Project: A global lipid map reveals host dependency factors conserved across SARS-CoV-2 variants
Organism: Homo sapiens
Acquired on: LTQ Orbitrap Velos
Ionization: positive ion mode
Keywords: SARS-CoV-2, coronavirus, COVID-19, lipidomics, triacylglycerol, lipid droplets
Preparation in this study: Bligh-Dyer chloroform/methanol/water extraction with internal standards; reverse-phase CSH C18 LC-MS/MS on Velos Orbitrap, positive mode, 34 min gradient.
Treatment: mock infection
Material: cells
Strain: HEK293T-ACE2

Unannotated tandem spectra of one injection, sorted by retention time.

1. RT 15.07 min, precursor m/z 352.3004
334.4031 = 100, 220.1917 = 43, 171.1627 = 30, 218.1028 = 29, 173.1378 = 23, 317.2736 = 21, 345.0966 = 16, 275.2588 = 15, 242.3008 = 13, 160.9821 = 12, 268.1579 = 9, 167.9399 = 9, 309.7003 = 8, 255.1939 = 6, 138.1423 = 6, 270.2773 = 6, 307.1122 = 6, 144.0703 = 6, 225.2238 = 5, 150.0056 = 5, 284.2370 = 5, 159.1017 = 4, 133.9958 = 4, 169.1200 = 4, 158.1356 = 3, 180.0482 = 3

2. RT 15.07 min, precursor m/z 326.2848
326.2854 = 100, 326.3376 = 11, 326.1923 = 7, 325.2729 = 6, 326.3788 = 2, 326.0989 = 1

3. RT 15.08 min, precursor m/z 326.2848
309.3718 = 100, 284.2181 = 77, 266.2029 = 74, 308.2420 = 51, 267.1993 = 40, 251.1321 = 40, 281.2678 = 27, 168.1567 = 26, 183.0377 = 25, 219.0838 = 24, 291.1738 = 22, 252.1023 = 22, 81.0834 = 21, 280.3310 = 18, 283.1606 = 13, 229.1957 = 13, 290.2560 = 12, 254.2181 = 12, 200.1641 = 11, 190.2036 = 10, 150.0331 = 10, 196.9377 = 10, 82.9507 = 10, 209.9594 = 9, 265.1422 = 7, 178.0574 = 6, 137.1611 = 6, 284.8569 = 6, 273.1623 = 6, 239.2872 = 6, 289.2467 = 5, 306.9487 = 5, 174.9722 = 5, 71.9872 = 4, 227.1193 = 4, 198.1756 = 4

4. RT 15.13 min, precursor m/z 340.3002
340.3004 = 100, 339.2887 = 19, 340.2067 = 6, 340.3524 = 3, 339.3493 = 3, 340.2709 = 1, 340.3972 = 1, 339.1963 = 1

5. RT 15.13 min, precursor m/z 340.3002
322.3124 = 100, 323.3315 = 29, 266.3042 = 16, 265.2663 = 15, 284.1320 = 12, 304.2525 = 10, 160.1152 = 10, 280.1921 = 9, 149.1162 = 8, 303.2711 = 7, 151.1641 = 7, 119.1524 = 7, 283.2898 = 6, 239.1572 = 6, 258.2416 = 5, 153.2016 = 5, 200.1263 = 5, 177.0013 = 5, 101.9961 = 5, 163.1523 = 5, 196.1606 = 4, 219.2163 = 4, 298.1854 = 4, 211.1172 = 4, 268.3342 = 4, 257.2460 = 4, 109.1272 = 4, 330.0253 = 4, 166.1434 = 4, 248.2062 = 3, 128.0922 = 3, 174.1035 = 3, 107.0871 = 3, 205.1293 = 3, 191.1449 = 3, 147.0428 = 3

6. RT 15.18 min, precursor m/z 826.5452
808.6454 = 100, 256.1901 = 57, 228.2252 = 51, 227.1925 = 42, 725.5633 = 31, 768.5486 = 30, 255.2729 = 27, 767.4415 = 24, 183.9885 = 22, 651.4578 = 19, 739.7326 = 18, 599.4064 = 16, 558.2697 = 16, 684.8355 = 13, 786.9827 = 13, 283.3216 = 13, 289.2885 = 12, 643.7514 = 12, 783.4664 = 12, 791.3170 = 11, 664.7076 = 10, 750.7122 = 10, 724.3600 = 10, 484.2746 = 10, 793.5363 = 9, 394.2338 = 9, 457.2083 = 9, 743.7502 = 8, 790.5697 = 8, 641.7153 = 8, 745.5369 = 7, 721.2191 = 7, 343.0816 = 7, 782.6489 = 7, 524.4818 = 7, 704.7147 = 7

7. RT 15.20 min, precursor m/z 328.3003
328.3005 = 100, 327.2888 = 14, 328.2070 = 10, 328.1763 = 3, 327.3426 = 2, 328.0800 = 1, 328.1119 = 1

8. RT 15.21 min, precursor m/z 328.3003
311.3093 = 100, 283.2373 = 48, 251.1409 = 36, 134.1320 = 25, 254.2065 = 18, 127.1304 = 18, 156.0889 = 18, 308.1379 = 18, 300.1297 = 17, 72.0438 = 15, 321.1281 = 15, 233.1338 = 14, 252.0170 = 14, 183.0858 = 13, 270.2149 = 12, 199.2312 = 12, 314.3652 = 11, 195.1043 = 11, 229.1091 = 10, 147.0572 = 10, 117.0971 = 9, 268.2155 = 9, 204.1068 = 9, 223.9941 = 9, 265.1993 = 8, 273.1644 = 8, 312.9532 = 8, 252.9562 = 6, 240.2275 = 6, 114.1255 = 5, 198.2156 = 5, 272.3426 = 5, 123.0942 = 3, 207.1981 = 3

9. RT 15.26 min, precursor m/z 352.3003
334.3157 = 100, 220.2107 = 62, 171.1647 = 41, 335.2957 = 34, 214.1963 = 29, 317.3193 = 26, 294.1317 = 26, 238.1698 = 25, 239.1753 = 21, 125.1044 = 18, 186.1073 = 16, 237.2194 = 15, 286.0700 = 15, 219.1193 = 14, 320.1450 = 14, 316.3792 = 13, 205.1636 = 13, 311.9906 = 12, 210.1050 = 11, 259.0263 = 10, 246.1129 = 10, 184.1734 = 10, 266.2020 = 10, 95.1049 = 9, 138.0900 = 9, 292.2676 = 9, 155.0567 = 7, 212.7651 = 6, 278.3033 = 6, 261.2979 = 6, 144.1166 = 6, 230.1370 = 5, 198.0149 = 5, 208.0187 = 5, 251.1872 = 5, 256.2918 = 4

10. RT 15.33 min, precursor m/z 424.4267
105.0699 = 100, 91.9772 = 6, 255.9882 = 6, 236.7732 = 6, 337.2878 = 6, 383.7525 = 6, 392.0650 = 5, 275.8004 = 5, 259.0311 = 5, 304.9957 = 5

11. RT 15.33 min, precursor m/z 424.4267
301.1259 = 100, 225.0722 = 30, 407.3612 = 18, 329.2309 = 9, 105.0850 = 8, 406.3810 = 7, 131.1282 = 6

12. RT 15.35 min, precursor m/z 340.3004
340.3005 = 100, 339.2885 = 15, 340.2076 = 5, 340.3606 = 4, 339.3434 = 2, 340.3973 = 1, 340.2694 = 1, 339.1948 = 1

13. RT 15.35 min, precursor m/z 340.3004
322.3479 = 100, 266.3021 = 60, 323.3002 = 23, 283.2725 = 15, 226.2091 = 15, 281.7026 = 15, 97.1320 = 13, 205.0968 = 13, 257.1958 = 13, 121.1018 = 13, 149.0678 = 11, 247.2914 = 10, 236.2895 = 10, 195.2415 = 10, 95.1205 = 10, 123.1533 = 9, 212.2638 = 8, 303.8368 = 8, 296.2608 = 8, 167.9698 = 8, 219.0744 = 8, 137.1513 = 7, 163.1509 = 7, 278.3399 = 7, 217.1453 = 7, 248.2979 = 7, 189.1251 = 6, 158.1965 = 6, 264.1804 = 6, 230.2203 = 6, 119.1196 = 6, 122.0891 = 5, 269.3049 = 5

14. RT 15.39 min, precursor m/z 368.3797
285.2657 = 100, 284.3074 = 32, 286.2671 = 9

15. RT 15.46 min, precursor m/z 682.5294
184.0739 = 100, 185.0775 = 28, 186.0783 = 12

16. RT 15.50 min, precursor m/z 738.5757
184.0135 = 100, 424.3897 = 28, 184.9702 = 23, 694.9354 = 23, 679.4353 = 15, 480.4421 = 12, 421.2559 = 10, 721.6750 = 10, 186.0390 = 10, 497.4359 = 8, 553.9265 = 7, 680.3913 = 6, 659.5802 = 6, 571.5795 = 5, 720.8336 = 5, 658.7426 = 5, 688.9183 = 5, 425.2449 = 5, 377.1012 = 4, 704.4581 = 4, 363.7818 = 4, 706.5917 = 4, 309.3415 = 4, 359.3209 = 3, 283.2933 = 3

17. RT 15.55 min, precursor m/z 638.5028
184.0738 = 100, 185.0775 = 29, 186.0783 = 16

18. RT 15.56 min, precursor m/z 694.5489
567.5044 = 100, 509.2676 = 75, 636.3354 = 73, 380.4020 = 70, 677.4075 = 63, 198.9841 = 50, 635.3556 = 47, 377.0807 = 43, 295.2081 = 39, 227.1557 = 37, 660.2812 = 33, 289.0865 = 32, 652.3850 = 31, 162.8618 = 28, 612.1806 = 28, 674.3756 = 28, 409.2393 = 26, 481.5457 = 26, 184.0104 = 24, 678.0286 = 22, 609.5785 = 21, 495.3317 = 20, 638.4016 = 19, 512.3951 = 19, 510.4308 = 18, 610.8622 = 18, 271.2150 = 18, 607.0051 = 17, 450.2960 = 17, 197.9427 = 17, 613.1996 = 16, 553.2502 = 16, 522.8475 = 16, 526.4993 = 16, 325.1662 = 16, 369.1387 = 15

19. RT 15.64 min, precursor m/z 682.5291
184.0739 = 100, 185.0777 = 29, 186.0784 = 13

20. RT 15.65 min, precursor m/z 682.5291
183.9951 = 100, 184.9845 = 31, 185.9917 = 16

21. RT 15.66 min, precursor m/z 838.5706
581.4171 = 100, 258.0324 = 84, 737.4624 = 47, 820.7459 = 36, 603.5435 = 26, 626.7290 = 16, 544.4567 = 14, 324.2367 = 14, 779.9603 = 12, 791.6248 = 12, 780.6617 = 12, 697.7350 = 11, 360.2252 = 9, 327.2583 = 9, 473.4702 = 8, 496.1708 = 8, 627.6774 = 7, 604.2191 = 7, 751.5674 = 7, 702.1677 = 6, 806.3953 = 6, 624.6065 = 5, 821.5056 = 5, 297.2544 = 5, 263.1448 = 5, 802.6673 = 5, 262.0924 = 5, 539.2242 = 4, 742.4536 = 4, 540.0300 = 4, 598.4759 = 4, 243.9846 = 4, 325.0986 = 4, 740.5305 = 3

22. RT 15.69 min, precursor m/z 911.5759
651.6638 = 100, 650.7424 = 27, 649.5588 = 17, 368.3200 = 12, 369.1854 = 11, 627.7059 = 9, 624.4117 = 8, 648.6593 = 8, 466.2840 = 8, 893.6506 = 8, 358.1175 = 7, 781.6107 = 7, 284.9880 = 7, 385.2819 = 6, 669.7899 = 6, 628.4480 = 5, 333.2007 = 5, 289.1385 = 4, 749.2566 = 4, 286.0184 = 4, 629.4391 = 4, 283.1931 = 4, 894.7151 = 4, 607.7261 = 4, 339.3331 = 3

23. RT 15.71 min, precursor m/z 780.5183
184.0740 = 100, 102.0552 = 33, 581.4918 = 16, 185.0775 = 13, 507.4583 = 11, 227.2015 = 11, 255.2314 = 11, 599.5013 = 5, 186.0786 = 5, 283.2640 = 5, 592.2108 = 3, 578.8635 = 3

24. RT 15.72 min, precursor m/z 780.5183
581.5644 = 100, 183.9881 = 33, 679.5037 = 22, 507.5048 = 17, 661.5225 = 16, 762.4756 = 15, 489.5419 = 13, 599.5883 = 10, 255.2288 = 8, 227.1175 = 7, 185.0942 = 6, 668.5563 = 5, 283.2413 = 4, 695.6439 = 4, 563.5823 = 3, 465.3698 = 3, 763.5612 = 3, 639.6663 = 3

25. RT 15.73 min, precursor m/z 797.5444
624.4691 = 100, 780.5709 = 20, 612.5021 = 8, 739.4969 = 8, 779.8201 = 6, 312.1638 = 5, 311.1766 = 5, 623.5344 = 4, 704.3961 = 4, 294.3020 = 3, 452.1907 = 3

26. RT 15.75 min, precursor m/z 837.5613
652.5969 = 100, 623.5780 = 40, 581.5568 = 40, 650.6028 = 40, 803.1227 = 22, 738.5649 = 17, 598.5212 = 17, 549.4690 = 14, 731.7130 = 14, 751.8464 = 12, 339.2769 = 12, 819.7354 = 11, 184.0554 = 10, 296.1297 = 9, 448.9797 = 9, 388.4247 = 7, 805.4973 = 7, 436.2066 = 7, 627.5641 = 5, 625.6917 = 5, 683.4683 = 4, 761.5773 = 4, 759.2508 = 4, 779.4607 = 3, 777.4467 = 3

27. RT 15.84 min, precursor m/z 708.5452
184.0738 = 100, 185.0774 = 28, 186.0781 = 12

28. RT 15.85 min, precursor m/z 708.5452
183.9477 = 100, 184.9720 = 34, 185.9719 = 19

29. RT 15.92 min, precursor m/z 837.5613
652.5591 = 100, 651.6558 = 14, 227.1856 = 10, 228.1849 = 9, 556.3394 = 8, 650.5623 = 7, 665.5817 = 7, 819.4134 = 6, 481.2297 = 6, 659.7997 = 6, 598.3447 = 5, 572.4503 = 4, 707.4193 = 4, 778.7038 = 4, 573.4034 = 4, 820.4188 = 3, 507.1830 = 3, 739.1743 = 3, 779.7643 = 3, 183.9286 = 3

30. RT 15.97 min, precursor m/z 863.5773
845.4329 = 100, 507.2322 = 94, 624.5961 = 72, 827.6385 = 66, 608.2404 = 65, 549.8837 = 49, 720.4557 = 45, 283.2272 = 45, 581.2639 = 40, 649.7039 = 40, 339.0839 = 39, 503.1432 = 38, 825.8807 = 30, 506.4398 = 30, 290.1256 = 29, 776.0845 = 27, 407.2533 = 26, 505.2497 = 25, 605.4163 = 23, 641.6873 = 23, 591.4597 = 22, 598.2815 = 20, 464.1909 = 20, 800.5260 = 19, 595.4409 = 19, 804.4933 = 19, 525.2499 = 19, 794.1765 = 17, 762.5366 = 16, 559.4196 = 15, 669.5364 = 15, 580.2808 = 15, 599.1856 = 14, 263.9672 = 14, 292.9842 = 13, 255.1879 = 13

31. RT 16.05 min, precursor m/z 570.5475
272.2997 = 100, 225.1540 = 47, 254.2673 = 23, 496.5752 = 13, 328.3245 = 11, 135.0515 = 10, 149.0829 = 6, 137.0195 = 5, 123.0795 = 4, 207.1639 = 4, 121.0471 = 4, 371.1480 = 3, 514.5626 = 3, 271.3234 = 3, 172.1674 = 3

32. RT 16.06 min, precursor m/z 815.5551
228.2451 = 100, 797.7479 = 79, 744.3153 = 51, 798.5680 = 49, 184.0276 = 41, 757.4568 = 35, 523.4792 = 34, 505.3693 = 33, 575.2650 = 30, 465.3888 = 30, 559.4345 = 27, 601.7529 = 26, 741.0670 = 26, 227.2717 = 25, 595.6315 = 23, 709.6561 = 23, 522.3558 = 23, 487.2452 = 22, 661.6608 = 21, 716.7388 = 21, 721.3538 = 20, 799.4532 = 19, 521.4143 = 19, 733.5022 = 18, 556.2518 = 18, 292.1920 = 17, 697.4099 = 16, 703.1308 = 16, 602.6542 = 16, 756.5046 = 15, 633.0276 = 15, 312.1456 = 15, 434.8790 = 14, 443.1824 = 14, 743.4227 = 14, 574.1348 = 13

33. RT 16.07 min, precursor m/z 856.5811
599.3958 = 100, 257.9543 = 43, 755.3710 = 42, 183.9596 = 23, 671.4853 = 18, 600.4449 = 17, 283.9513 = 12, 282.9012 = 12, 463.2056 = 8, 285.1066 = 7, 534.2603 = 6, 615.4531 = 6, 184.9904 = 6, 838.6216 = 6, 769.5151 = 6, 363.0565 = 5, 820.4608 = 5, 596.6077 = 5, 317.1235 = 5, 572.4805 = 5, 614.5975 = 4, 761.7145 = 4, 839.6308 = 4, 262.1461 = 3, 509.6736 = 3, 379.2136 = 3, 758.8804 = 3

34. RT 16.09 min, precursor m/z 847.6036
788.6251 = 100, 744.3529 = 86, 594.6307 = 65, 789.6511 = 44, 530.3163 = 41, 746.4301 = 40, 749.8541 = 39, 633.6050 = 33, 830.6099 = 30, 639.4904 = 27, 626.7296 = 26, 241.1900 = 25, 507.6030 = 23, 461.2205 = 22, 283.0553 = 21, 463.2095 = 17, 228.1964 = 16, 361.4261 = 16, 575.2692 = 11, 747.4199 = 9, 787.7395 = 7, 815.6479 = 6, 196.0041 = 6, 743.6189 = 4

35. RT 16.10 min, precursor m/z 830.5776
570.5807 = 100, 184.0033 = 32, 812.6378 = 28, 645.3782 = 17, 735.7443 = 9, 551.4866 = 9, 185.0182 = 8, 599.4977 = 8, 784.5200 = 7, 663.5742 = 6, 813.3313 = 6, 754.5341 = 6, 588.3143 = 5, 713.7304 = 5, 344.1154 = 4, 550.4890 = 4, 541.3232 = 4, 274.8396 = 4, 729.3398 = 4, 503.5234 = 4, 207.9459 = 4, 744.0587 = 4, 388.3783 = 4, 428.3342 = 3, 731.4352 = 3, 188.0610 = 3

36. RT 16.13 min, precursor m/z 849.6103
367.3376 = 100, 570.6239 = 93, 832.5272 = 86, 831.5629 = 83, 227.2207 = 71, 764.5983 = 58, 608.2806 = 55, 555.8153 = 44, 569.8192 = 42, 763.1204 = 39, 183.9487 = 31, 817.4290 = 29, 790.6163 = 28, 386.2210 = 26, 793.2666 = 26, 763.9317 = 24, 678.4703 = 24, 789.6086 = 23, 771.5080 = 21, 519.2591 = 20, 760.6207 = 18, 575.3976 = 17, 336.0984 = 17, 265.1996 = 16, 744.3713 = 16, 668.4250 = 16, 745.4993 = 14, 818.6245 = 14, 650.5554 = 14, 286.2589 = 13, 468.2119 = 12, 812.0200 = 10, 786.5475 = 9, 177.1054 = 9, 275.9826 = 9, 718.7037 = 8

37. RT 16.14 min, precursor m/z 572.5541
273.2255 = 100, 272.2520 = 76, 225.1113 = 51, 226.1230 = 43, 274.2336 = 33, 255.2297 = 23, 254.2570 = 17, 329.2977 = 16, 498.5423 = 14, 135.0234 = 13, 497.5319 = 13, 227.2371 = 13, 123.1109 = 9, 328.2736 = 9, 136.0901 = 7, 151.0976 = 6, 137.0836 = 6, 163.0537 = 5, 121.0739 = 5, 149.0420 = 5, 158.0878 = 5, 496.5120 = 5, 515.6790 = 4, 122.0612 = 4, 173.2196 = 4, 207.1880 = 4, 150.0016 = 4, 172.1366 = 4, 124.0658 = 4, 164.1693 = 4, 330.3564 = 4, 144.1342 = 4

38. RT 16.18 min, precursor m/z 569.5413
271.2483 = 100, 225.1754 = 55, 272.3373 = 31, 253.2339 = 19, 495.6673 = 13, 135.1237 = 13, 149.0399 = 11, 207.2555 = 9, 327.3324 = 9, 121.0426 = 8, 165.0804 = 6, 328.3619 = 5, 137.0957 = 4, 496.4383 = 4, 283.2926 = 4, 122.0371 = 4, 151.0741 = 4, 171.1680 = 4, 449.5199 = 3, 131.0169 = 3, 164.0981 = 3

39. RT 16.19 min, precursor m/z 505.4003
487.3305 = 100, 338.2439 = 65, 497.0006 = 53, 487.9360 = 34, 447.4735 = 30, 313.7998 = 26, 263.0492 = 25, 406.1845 = 21, 463.7007 = 18, 206.0507 = 17, 357.2919 = 15, 187.0702 = 14, 428.4742 = 13, 471.8543 = 12, 382.3298 = 11, 389.3788 = 11, 451.2176 = 9, 211.1264 = 9, 173.1469 = 8, 145.1227 = 8, 305.1805 = 8, 227.0353 = 8, 339.2607 = 8, 181.0578 = 7, 378.2929 = 7, 133.0216 = 7, 422.9201 = 7, 254.1747 = 7, 407.4766 = 6, 371.4171 = 6, 476.3286 = 6, 185.1605 = 6, 308.3724 = 5, 175.0348 = 5, 304.2174 = 5, 155.0892 = 5

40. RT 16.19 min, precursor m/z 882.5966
625.5088 = 100, 258.0541 = 54, 781.6510 = 28, 864.4832 = 15, 626.7241 = 9, 571.6189 = 7, 716.0411 = 7, 605.5457 = 7, 822.6099 = 6, 543.5925 = 6, 788.6115 = 6, 620.3646 = 5, 460.3556 = 5, 563.4536 = 4, 524.1821 = 4, 343.2715 = 4, 697.7446 = 4, 324.3834 = 3
